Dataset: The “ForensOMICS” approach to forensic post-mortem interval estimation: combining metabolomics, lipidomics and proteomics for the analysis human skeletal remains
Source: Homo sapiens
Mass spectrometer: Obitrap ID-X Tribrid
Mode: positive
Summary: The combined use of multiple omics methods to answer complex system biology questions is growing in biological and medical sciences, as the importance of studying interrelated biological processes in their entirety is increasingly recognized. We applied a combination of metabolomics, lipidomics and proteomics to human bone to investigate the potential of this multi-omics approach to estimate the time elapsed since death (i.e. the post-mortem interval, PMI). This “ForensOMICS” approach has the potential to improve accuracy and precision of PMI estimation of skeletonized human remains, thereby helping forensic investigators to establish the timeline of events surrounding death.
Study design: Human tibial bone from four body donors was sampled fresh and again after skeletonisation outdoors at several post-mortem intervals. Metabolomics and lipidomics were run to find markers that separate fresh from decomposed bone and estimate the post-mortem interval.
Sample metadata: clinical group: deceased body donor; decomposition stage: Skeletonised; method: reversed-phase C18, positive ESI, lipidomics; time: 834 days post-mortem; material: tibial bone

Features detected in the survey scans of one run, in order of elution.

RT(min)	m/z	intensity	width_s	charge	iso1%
12.48	951.8146	2.0e5	9	-	-
12.49	968.1662	1.9e5	10	-	-
12.50	921.7310	4.9e5	7	1	74
12.50	956.8599	2.7e5	14	-	-
12.51	367.3371	2.7e5	9	-	-
12.52	627.1028	1.8e5	5	-	-
12.53	1093.0114	3.5e5	5	1	67
12.53	443.3366	2.2e5	2	-	-
12.53	524.4528	2.1e5	21	-	-
12.53	1077.8829	2.7e5	4	-	-
12.53	369.3529	2.1e5	6	-	-
12.53	1121.0385	2.0e5	6	-	-
12.54	646.6293	4.7e5	5	1	51
12.54	752.6923	3.4e5	7	1	56
12.54	514.3764	2.0e5	12	-	-
12.56	1078.8861	2.1e5	4	-	-
12.56	835.6204	2.0e5	22	-	-
12.60	604.5821	4.2e5	5	1	53
12.60	665.7975	2.5e5	8	-	-
12.60	637.1156	2.2e5	16	-	-
12.60	519.7123	1.9e5	21	-	-
12.60	764.7864	1.9e5	4	-	-
12.61	510.0342	2.1e5	11	-	-
12.62	519.0433	4.2e5	22	-	-
12.62	597.7517	3.1e5	13	-	-
12.64	954.8460	7.9e5	11	1	75
12.64	607.4300	4.8e5	24	-	-
12.64	953.8357	4.5e5	6	-	-
12.64	510.4372	3.1e5	9	-	-
12.64	744.5836	2.7e5	3	-	-
12.64	627.4370	2.0e5	15	-	-
12.64	1185.8500	2.0e5	6	-	-
12.64	646.5006	1.9e5	11	-	-
12.65	642.4791	2.2e5	11	-	-
12.65	642.4453	2.0e5	13	-	-
12.67	815.7101	2.3e5	11	-	-
12.67	883.7151	2.3e5	7	-	-
12.68	839.7874	8.8e5	11	1	26
12.68	868.7447	8.1e5	6	1	27
12.68	893.7566	7.4e5	8	1	60
12.68	952.8328	5.7e5	7	-	-
12.68	841.7255	5.1e5	11	1	57
12.68	980.8642	2.7e5	11	1	55
12.68	690.6192	2.4e5	7	-	-
12.68	909.7302	1.9e5	4	1	92
12.69	914.8171	6.7e5	7	1	85
12.69	466.4111	3.8e5	11	-	-
12.69	942.8479	3.3e5	7	-	-
12.69	612.7615	2.2e5	10	-	-
12.69	618.5977	2.0e5	8	-	-
12.70	554.0597	4.5e5	2	-	-
12.70	880.6153	4.2e5	4	-	-
12.70	572.4638	3.7e5	2	-	-
12.70	648.4631	3.5e5	23	-	-
12.70	483.8793	3.4e5	9	-	-
12.70	735.0231	2.9e5	4	-	-
12.70	656.5315	2.4e5	7	-	-
12.70	888.1116	2.4e5	12	-	-
12.70	804.6058	2.2e5	12	-	-
12.70	1141.8229	2.2e5	10	-	-
12.70	761.5463	2.2e5	7	-	-
12.70	909.6229	2.1e5	4	-	-
12.70	498.4010	2.1e5	13	-	-
12.70	558.4486	2.0e5	6	-	-
12.70	608.0990	1.8e5	9	-	-
12.71	549.0629	3.2e5	8	-	-
12.72	392.3747	2.2e5	12	-	-
12.73	904.7959	5.8e5	4	1	50
12.73	932.8281	3.7e5	5	1	61
12.75	549.5077	2.0e5	23	-	-
12.75	920.9008	1.9e5	5	1	88
12.76	709.5158	3.4e5	25	-	-
12.76	509.6995	3.1e5	6	-	-
12.76	666.1322	2.8e5	7	3	116
12.76	876.7519	2.4e5	4	-	-
12.76	539.7190	2.1e5	16	-	-
12.76	554.4633	2.1e5	22	-	-
12.76	470.8532	1.9e5	8	-	-
12.79	875.7478	3.2e5	5	-	-
12.81	576.5355	1.9e5	3	-	-
12.87	899.7363	2.9e5	8	-	-
12.88	884.7666	4.6e5	6	-	-
12.88	945.8665	6.3e5	9	-	-
12.88	871.7167	2.5e5	8	-	-
12.89	869.5316	5.6e5	2	-	-
12.89	884.1639	5.3e5	2	-	-
12.89	603.5361	4.9e5	5	1	62
12.89	578.5232	4.6e5	4	-	-
12.89	1169.8532	4.2e5	8	-	-
12.89	830.7286	4.2e5	6	-	-
12.89	876.4898	3.5e5	4	-	-
12.89	885.1795	3.4e5	3	-	-
12.90	857.7473	4.9e5	6	-	-
12.90	1176.0942	2.2e5	5	-	-
12.91	897.7307	8.8e5	9	1	68
12.91	844.0849	7.2e5	4	-	-
12.91	577.5200	7.1e5	5	-	-
12.91	1124.8241	7.1e5	5	-	-
12.91	992.7459	6.8e5	5	-	-
12.91	1008.7411	6.6e5	2	-	-
